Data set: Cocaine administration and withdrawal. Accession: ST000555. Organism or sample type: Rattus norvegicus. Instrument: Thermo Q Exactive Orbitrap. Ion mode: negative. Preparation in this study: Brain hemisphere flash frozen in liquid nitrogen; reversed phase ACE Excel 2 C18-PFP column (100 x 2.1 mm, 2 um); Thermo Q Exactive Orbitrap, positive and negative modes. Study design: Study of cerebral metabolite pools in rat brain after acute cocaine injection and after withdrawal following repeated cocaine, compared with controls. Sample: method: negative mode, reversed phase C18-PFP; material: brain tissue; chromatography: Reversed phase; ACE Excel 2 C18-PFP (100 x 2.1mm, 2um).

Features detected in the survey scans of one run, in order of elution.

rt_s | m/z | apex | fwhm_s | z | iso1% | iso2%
190 | 326.0 | 9.5e3 | 4 | - | - | -
190 | 869.6 | 7.2e3 | 3 | - | - | -
190 | 311.2 | 5.9e3 | 2 | - | - | -
190 | 515.2 | 5.7e3 | 3 | - | - | -
190 | 354.1 | 6.5e3 | 5 | - | - | -
192 | 431.2 | 1.1e4 | 2 | - | - | -
192 | 605.1 | 7.7e3 | 4 | 1 | 63 | -
192 | 223.2 | 5.8e3 | 3 | - | - | -
192 | 740.0 | 6.0e3 | 3 | - | - | -
192 | 879.7 | 6.0e3 | 2 | 1 | 55 | -
193 | 974.4 | 6.6e3 | 4 | - | - | -
193 | 968.5 | 1.3e4 | 4 | 1 | 60 | -
193 | 975.1 | 1.2e4 | 2 | 1 | 24 | -
193 | 473.0 | 1.0e4 | 3 | - | - | -
193 | 988.3 | 1.0e4 | 3 | 1 | 36 | -
194 | 158.1 | 9.9e3 | 3 | - | - | -
194 | 756.4 | 8.7e3 | 3 | 1 | 46 | -
194 | 285.2 | 8.5e3 | 4 | - | - | -
194 | 990.3 | 7.4e3 | 3 | 1 | 54 | -
194 | 989.1 | 6.1e3 | 4 | - | - | -
194 | 867.3 | 1.8e4 | 2 | - | - | -
194 | 488.2 | 1.3e4 | 4 | 1 | 25 | -
194 | 376.1 | 9.9e3 | 4 | 1 | 32 | -
194 | 938.5 | 7.8e3 | 2 | 1 | 55 | -
194 | 980.6 | 5.8e3 | 4 | - | - | -
195 | 951.7 | 7.0e3 | 3 | 1 | 45 | -
195 | 907.7 | 8.3e3 | 4 | - | - | -
195 | 741.5 | 7.3e3 | 3 | - | - | -
195 | 941.3 | 6.0e3 | 3 | - | - | -
196 | 694.9 | 1.5e4 | 2 | - | - | -
196 | 927.0 | 8.7e3 | 3 | 1 | 45 | -
196 | 391.2 | 8.2e3 | 4 | - | - | -
196 | 555.6 | 8.0e3 | 2 | 1 | 41 | -
196 | 403.2 | 6.4e3 | 3 | 1 | 34 | -
196 | 821.0 | 1.3e4 | 2 | - | - | -
196 | 695.3 | 1.1e4 | 3 | 1 | 23 | -
196 | 346.3 | 7.5e3 | 2 | 1 | 30 | -
197 | 675.1 | 3.8e4 | 2 | 1 | 42 | 10
197 | 801.1 | 3.5e4 | 2 | 1 | 23 | -
197 | 359.1 | 1.5e4 | 2 | - | - | -
197 | 909.6 | 6.9e3 | 3 | - | - | -
197 | 839.1 | 7.7e3 | 2 | - | - | -
197 | 390.2 | 5.9e3 | 6 | - | - | -
198 | 341.2 | 6.7e3 | 3 | - | - | -
198 | 958.5 | 1.0e4 | 2 | - | - | -
198 | 943.7 | 9.7e3 | 3 | 1 | 55 | -
198 | 942.9 | 9.5e3 | 4 | - | - | -
198 | 322.2 | 7.3e3 | 3 | - | - | -
198 | 197.0 | 7.0e3 | 3 | - | - | -
199 | 877.7 | 1.1e4 | 2 | - | - | -
199 | 787.2 | 9.3e3 | 4 | 1 | 57 | -
199 | 745.7 | 6.2e3 | 4 | - | - | -
200 | 243.1 | 1.0e4 | 3 | - | - | -
200 | 240.0 | 6.2e3 | 3 | - | - | -
200 | 476.2 | 1.4e4 | 2 | 1 | 39 | -
200 | 986.5 | 8.9e3 | 3 | 1 | 71 | -
200 | 780.5 | 8.5e3 | 2 | 1 | 68 | -
201 | 911.2 | 9.0e3 | 5 | - | - | -
201 | 405.3 | 7.9e3 | 2 | - | - | -
201 | 719.3 | 7.6e3 | 2 | - | - | -
201 | 901.2 | 5.8e3 | 4 | - | - | -
202 | 899.6 | 3.7e4 | 3 | 1 | 35 | -
202 | 304.2 | 2.7e4 | 2 | 1 | 21 | -
202 | 867.5 | 1.1e4 | 3 | 1 | 73 | -
202 | 910.4 | 7.4e3 | 6 | - | - | -
202 | 314.2 | 7.2e3 | 3 | - | - | -
202 | 994.8 | 7.2e3 | 6 | - | - | -
202 | 688.8 | 6.3e3 | 3 | - | - | -
202 | 350.2 | 3.4e4 | 2 | 1 | 18 | 11
202 | 597.6 | 9.1e3 | 3 | - | - | -
202 | 553.0 | 8.0e3 | 3 | 1 | 37 | -
202 | 372.2 | 6.7e3 | 4 | - | - | -
202 | 359.2 | 6.7e3 | 3 | - | - | -
202 | 493.4 | 6.1e3 | 2 | - | - | -
203 | 878.6 | 2.5e4 | 3 | - | - | -
203 | 796.8 | 1.3e4 | 2 | 1 | 23 | -
203 | 968.3 | 1.3e4 | 4 | 1 | 46 | -
203 | 896.5 | 8.5e3 | 3 | 1 | 26 | -
203 | 552.7 | 6.3e3 | 3 | - | - | -
203 | 431.2 | 1.9e4 | 2 | 1 | 29 | 16
203 | 292.1 | 1.5e4 | 2 | 1 | 20 | 16
203 | 957.7 | 1.3e4 | 5 | - | - | -
203 | 727.1 | 5.9e3 | 5 | - | - | -
204 | 190.0 | 2.2e4 | 2 | 1 | 16 | -
204 | 966.0 | 1.4e4 | 4 | 1 | 84 | -
204 | 460.2 | 1.3e4 | 2 | 1 | 21 | -
204 | 930.5 | 6.1e3 | 3 | - | - | -
204 | 946.2 | 5.4e4 | 2 | 1 | 31 | -
204 | 322.2 | 1.4e4 | 3 | - | - | -
204 | 931.8 | 1.1e4 | 3 | 1 | 33 | -
204 | 978.2 | 8.5e3 | 3 | - | - | -
204 | 988.0 | 7.0e3 | 5 | - | - | -
204 | 999.5 | 6.5e3 | 4 | - | - | -
205 | 605.0 | 1.4e4 | 3 | 1 | 50 | 16
205 | 825.7 | 1.3e4 | 2 | 1 | 30 | -
205 | 488.3 | 6.1e3 | 2 | 1 | 48 | -
205 | 954.8 | 5.9e3 | 3 | - | - | -
206 | 819.1 | 6.6e3 | 3 | - | - | -
206 | 281.2 | 1.3e4 | 2 | - | - | -
206 | 996.6 | 9.9e3 | 5 | - | - | -
